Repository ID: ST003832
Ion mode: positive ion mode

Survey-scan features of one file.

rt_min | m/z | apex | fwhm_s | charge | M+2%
18.61 | 636.792 | 3.7e6 | 26 | - | -
18.61 | 676.810 | 3.7e6 | 26 | - | -
18.61 | 716.829 | 3.6e6 | 26 | 1 | -
18.61 | 698.792 | 3.1e6 | 26 | - | -
18.61 | 738.811 | 2.9e6 | 26 | 1 | -
18.61 | 800.811 | 2.4e6 | 26 | 1 | 5
18.61 | 420.867 | 2.3e6 | 26 | - | -
18.61 | 906.776 | 2.2e6 | 26 | - | -
18.61 | 720.774 | 2.1e6 | 26 | - | -
18.61 | 884.793 | 2.0e6 | 25 | - | -
18.61 | 354.895 | 1.8e6 | 28 | - | -
18.61 | 610.864 | 1.6e6 | 28 | 1 | -
18.61 | 804.758 | 1.5e6 | 25 | - | -
18.61 | 276.914 | 1.2e6 | 29 | - | -
18.61 | 778.828 | 9.9e5 | 28 | - | -
18.61 | 844.774 | 9.5e5 | 25 | - | -
18.61 | 128.914 | 9.3e5 | 22 | - | -
18.61 | 780.801 | 7.6e5 | 26 | - | -
18.61 | 864.783 | 7.6e5 | 20 | - | -
18.61 | 950.739 | 7.5e5 | 23 | - | -
18.61 | 749.801 | 6.7e5 | 25 | - | -
18.61 | 128.961 | 6.1e5 | 22 | - | -
18.61 | 581.838 | 5.9e5 | 23 | - | -
18.61 | 625.786 | 5.8e5 | 9 | - | -
18.61 | 234.908 | 5.5e5 | 34 | - | -
18.61 | 937.776 | 5.4e5 | 17 | - | -
18.63 | 464.882 | 7.3e6 | 31 | 1 | 3
18.63 | 380.900 | 5.2e6 | 31 | 1 | -
18.63 | 526.883 | 4.8e6 | 31 | - | -
18.63 | 614.810 | 4.0e6 | 26 | - | -
18.63 | 592.803 | 3.4e6 | 26 | - | -
18.63 | 822.793 | 2.6e6 | 26 | 1 | -
18.63 | 128.948 | 2.0e6 | 25 | - | -
18.63 | 694.846 | 2.0e6 | 26 | 1 | -
18.63 | 128.949 | 1.5e6 | 18 | - | -
18.63 | 358.892 | 1.1e6 | 31 | - | -
18.63 | 274.935 | 1.1e6 | 34 | - | -
18.63 | 685.828 | 9.0e5 | 25 | 1 | -
18.63 | 948.766 | 7.4e5 | 13 | - | -
18.63 | 674.837 | 7.0e5 | 20 | - | -
18.63 | 234.905 | 6.9e5 | 34 | - | -
18.63 | 274.894 | 5.6e5 | 32 | - | -
18.63 | 425.867 | 5.5e5 | 28 | - | -
18.70 | 128.960 | 9.6e5 | 28 | - | -
18.80 | 128.950 | 1.1e6 | 10 | - | -
18.92 | 144.982 | 9.8e5 | 66 | - | -
19.02 | 356.855 | 7.9e5 | 12 | 1 | 6
19.02 | 396.848 | 5.3e5 | 14 | 1 | 7
19.05 | 250.891 | 2.8e6 | 15 | 1 | 7
19.05 | 290.884 | 1.6e6 | 14 | 1 | 8
19.07 | 146.165 | 8.5e5 | 65 | - | -
19.10 | 144.928 | 1.4e7 | 17 | 1 | 7
19.10 | 184.920 | 1.9e6 | 14 | - | -
19.13 | 306.858 | 7.6e5 | 12 | - | -
19.15 | 94.930 | 1.7e6 | 6 | - | -
19.15 | 266.865 | 1.7e6 | 14 | 1 | 13
19.18 | 200.894 | 1.3e6 | 17 | - | -
19.20 | 78.956 | 1.7e6 | 25 | - | -
19.23 | 160.901 | 1.2e7 | 18 | 1 | 14
19.23 | 282.839 | 1.4e6 | 19 | 1 | 21
19.23 | 118.086 | 1.2e6 | 65 | - | -
19.28 | 216.868 | 9.5e5 | 22 | - | -
19.31 | 94.930 | 3.6e6 | 11 | - | -
19.31 | 298.813 | 1.1e6 | 23 | 1 | 28
19.31 | 96.928 | 5.8e5 | 23 | - | -
19.33 | 176.875 | 9.2e6 | 22 | 1 | 22
19.93 | 212.095 | 1.3e6 | 69 | - | -
19.95 | 144.928 | 1.3e6 | 17 | - | -
